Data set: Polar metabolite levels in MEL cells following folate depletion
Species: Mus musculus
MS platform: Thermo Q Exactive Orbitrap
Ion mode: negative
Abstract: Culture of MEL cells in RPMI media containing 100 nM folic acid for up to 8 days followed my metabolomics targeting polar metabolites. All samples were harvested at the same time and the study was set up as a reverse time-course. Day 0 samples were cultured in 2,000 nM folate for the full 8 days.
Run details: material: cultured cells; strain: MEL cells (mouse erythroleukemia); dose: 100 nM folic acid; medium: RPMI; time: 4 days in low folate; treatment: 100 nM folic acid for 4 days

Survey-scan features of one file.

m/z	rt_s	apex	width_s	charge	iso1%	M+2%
98.949	5	2.2e5	22	-	-	-
232.925	8	2.1e5	13	-	-	-
310.903	8	7.4e4	16	-	-	-
132.057	11	2.3e5	6	-	-	-
106.041	11	2.1e5	10	-	-	-
107.037	11	1.9e5	7	-	-	-
163.063	11	1.4e5	10	-	-	-
148.052	11	1.1e5	9	-	-	-
121.052	11	9.5e4	10	-	-	-
175.063	11	5.9e4	12	-	-	-
134.036	11	5.2e4	12	-	-	-
150.068	11	5.1e4	10	-	-	-
189.079	11	4.6e4	10	-	-	-
162.068	11	4.5e4	9	-	-	-
130.042	11	3.8e4	10	-	-	-
212.094	11	2.5e4	9	-	-	-
95.980	17	4.9e5	7	-	-	-
95.980	29	4.7e5	19	-	-	-
125.900	29	3.2e4	31	-	-	-
275.169	32	2.7e4	64	-	-	-
232.925	35	1.3e5	10	-	-	-
94.978	46	6.6e4	36	-	-	-
132.057	46	6.3e4	6	-	-	-
150.068	46	2.9e4	9	-	-	-
232.925	48	2.3e5	6	-	-	-
116.929	49	4.9e5	10	-	-	-
95.980	49	4.8e5	13	-	-	-
125.901	51	4.3e4	24	-	-	-
125.900	58	3.3e4	13	-	-	-
233.925	58	2.7e4	15	-	-	-
310.903	61	6.3e4	15	-	-	-
94.978	66	6.8e4	49	-	-	-
232.925	69	1.8e5	6	-	-	-
370.870	69	6.5e4	12	-	-	-
275.169	69	3.3e4	21	-	-	-
94.984	75	7.0e4	43	-	-	-
132.057	76	4.9e5	6	-	-	-
106.041	76	4.3e5	6	-	-	-
145.052	76	3.4e5	6	-	-	-
232.925	76	3.3e5	6	-	-	-
163.063	76	3.2e5	6	-	-	-
109.041	76	3.0e5	6	-	-	-
121.052	76	2.8e5	12	-	-	-
148.052	76	2.2e5	10	-	-	-
157.052	76	1.4e5	6	-	-	-
189.078	76	1.2e5	13	-	-	-
122.036	76	1.2e5	12	-	-	-
175.063	76	1.2e5	15	-	-	-
159.068	76	1.1e5	6	-	-	-
194.940	76	1.1e5	6	-	-	-
186.079	76	9.8e4	7	-	-	-
120.057	76	9.4e4	9	-	-	-
118.041	76	9.1e4	7	-	-	-
198.079	76	7.0e4	10	-	-	-
173.958	76	6.9e4	6	-	-	-
124.052	76	6.4e4	6	-	-	-
187.062	76	6.2e4	6	-	-	-
82.041	76	6.2e4	12	-	-	-
201.078	76	5.2e4	6	-	-	-
160.063	76	4.6e4	7	-	-	-
95.025	76	4.6e4	4	-	-	-
92.026	76	4.5e4	10	-	-	-
183.067	76	3.1e4	19	-	-	-
213.012	76	2.9e4	18	-	-	-
115.052	76	2.6e4	16	-	-	-
96.978	78	3.5e5	30	-	-	-
125.900	79	3.5e4	30	-	-	-
232.925	87	2.8e5	4	-	-	-
310.903	87	1.0e5	9	-	-	-
154.948	87	8.8e4	24	-	-	-
174.955	87	4.5e4	36	-	-	-
233.925	87	4.1e4	7	-	-	-
254.907	87	3.8e4	12	-	-	-
272.884	91	3.9e4	49	-	-	-
566.351	94	1.9e5	9	1	57	-
579.358	94	1.5e5	6	2	96	-
388.787	94	1.3e5	10	2	44	-
592.366	94	1.3e5	7	2	71	-
389.278	94	9.7e4	6	-	-	-
463.266	96	4.3e5	9	2	52	-
416.762	96	3.0e5	7	2	53	-
791.494	96	2.9e5	9	1	54	-
817.509	96	2.9e5	9	1	43	-
719.493	96	2.8e5	10	-	-	-
461.250	96	2.4e5	10	2	45	-
843.527	96	2.3e5	7	1	59	-
403.755	96	2.2e5	9	2	51	-
580.366	96	1.8e5	9	2	57	-
415.755	96	1.7e5	7	2	60	-
404.762	96	1.7e5	13	-	-	-
769.509	96	1.6e5	9	1	47	-
845.540	96	1.4e5	7	-	-	-
391.755	96	1.4e5	11	-	-	-
797.540	96	1.3e5	9	1	58	-
593.373	96	1.1e5	6	2	75	-
132.057	96	1.0e5	10	-	-	-
855.510	96	1.0e5	14	-	-	-
871.542	96	8.0e4	9	-	-	-
691.461	96	7.6e4	6	-	-	-
717.477	96	7.5e4	9	-	-	-
830.504	96	7.4e4	6	1	69	-
847.553	96	7.1e4	7	-	-	-
567.861	96	6.8e4	6	-	-	-
880.519	96	6.7e4	10	-	-	-
760.522	97	5.2e5	16	1	40	103
782.505	97	4.9e5	10	1	45	-
832.519	97	4.9e5	10	-	-	-
806.505	97	4.8e5	11	1	70	-
833.523	97	4.5e5	11	-	-	-
911.571	97	4.3e5	13	1	51	22
465.306	97	4.3e5	10	1	38	-
857.526	97	4.1e5	11	1	60	-
810.538	97	4.0e5	11	1	42	-
758.505	97	3.9e5	11	1	36	-
784.521	97	3.9e5	13	1	43	-
881.526	97	3.5e5	10	1	53	-
449.250	97	3.4e5	10	2	73	-
859.541	97	3.3e5	14	1	55	-
448.243	97	2.2e5	10	2	60	-
907.541	97	1.9e5	11	1	61	-
379.755	97	1.9e5	11	2	57	-
417.770	97	1.8e5	7	-	-	-
771.525	97	1.8e5	10	-	-	-
812.553	97	1.7e5	13	1	46	-
772.528	97	1.5e5	10	-	-	-
402.747	97	1.4e5	10	2	54	-
365.739	97	1.4e5	10	2	51	-
474.258	97	1.4e5	9	-	-	-
392.762	97	1.3e5	14	2	58	-
378.747	97	1.2e5	7	-	-	-
480.761	97	1.1e5	13	2	63	-
743.492	97	1.1e5	7	-	-	-
856.518	97	1.0e5	7	-	-	-
435.235	97	1.0e5	9	-	-	-
780.490	97	9.7e4	6	-	-	-
436.245	97	9.1e4	17	-	-	-
697.297	97	7.5e4	6	-	-	-
423.754	97	6.5e4	7	-	-	-
473.251	97	6.4e4	10	-	-	-
473.284	97	5.5e4	7	-	-	-
873.558	97	5.1e4	11	-	-	-
693.478	97	5.1e4	6	-	-	-
83.061	97	5.1e4	9	-	-	-
861.558	98	5.1e5	14	1	52	-
732.487	98	4.8e5	11	1	35	12
786.537	98	3.4e5	16	1	40	77
945.363	98	3.3e5	9	1	62	-
393.375	98	1.7e5	13	-	-	-
488.759	98	1.6e5	9	2	51	-
534.491	98	1.5e5	10	1	30	-
390.747	98	1.5e5	9	2	53	-
894.593	98	1.5e5	16	1	53	-
351.223	98	1.5e5	11	-	-	-
395.249	98	1.4e5	10	-	-	-
363.328	98	1.3e5	10	-	-	-
315.076	98	9.0e4	10	-	-	-
852.584	98	7.6e4	14	-	-	-
735.486	98	6.1e4	9	-	-	-
98.398	98	5.1e4	10	-	-	-
367.360	100	5.0e5	11	1	28	-
736.498	100	3.9e5	13	1	44	-
842.563	100	3.8e5	14	1	44	-
339.328	100	3.7e5	10	-	-	-
868.578	100	3.7e5	16	1	50	-
722.518	100	3.6e5	14	1	42	-
804.583	100	3.3e5	17	1	50	-
536.506	100	2.9e5	13	1	35	-
720.501	100	2.6e5	13	1	55	-
866.563	100	2.6e5	14	1	53	-
840.547	100	2.2e5	13	1	50	-
892.578	100	2.1e5	14	1	62	-
273.128	100	2.0e5	10	-	-	-
337.312	100	1.7e5	11	-	-	-
750.552	100	1.6e5	19	1	47	-
832.576	100	1.6e5	19	1	72	-
645.454	100	1.4e5	17	1	43	-
337.207	100	1.3e5	16	-	-	-
673.486	100	1.3e5	27	1	42	-
854.599	100	1.0e5	19	1	67	-
381.233	100	1.0e5	13	-	-	-
439.275	100	9.3e4	11	-	-	-
367.217	100	8.8e4	10	-	-	-
297.048	100	7.7e4	22	-	-	-
166.041	100	7.5e4	9	-	-	-
555.276	100	6.2e4	7	-	-	-
445.371	100	6.1e4	7	-	-	-
90.953	100	4.1e4	6	-	-	-
307.196	101	3.0e5	10	-	-	-
806.561	101	2.6e5	16	1	56	-
714.513	101	1.8e5	17	1	47	-
311.296	101	1.7e5	9	-	-	-
828.582	101	1.4e5	16	1	47	-
778.531	101	1.3e5	13	-	-	-
716.529	101	1.2e5	16	-	-	-
329.250	101	1.1e5	13	-	-	-
353.344	101	9.2e4	10	-	-	-
698.519	101	8.6e4	22	-	-	-
314.079	101	8.6e4	16	-	-	-
874.625	101	8.0e4	10	-	-	-
872.608	101	7.9e4	13	-	-	-
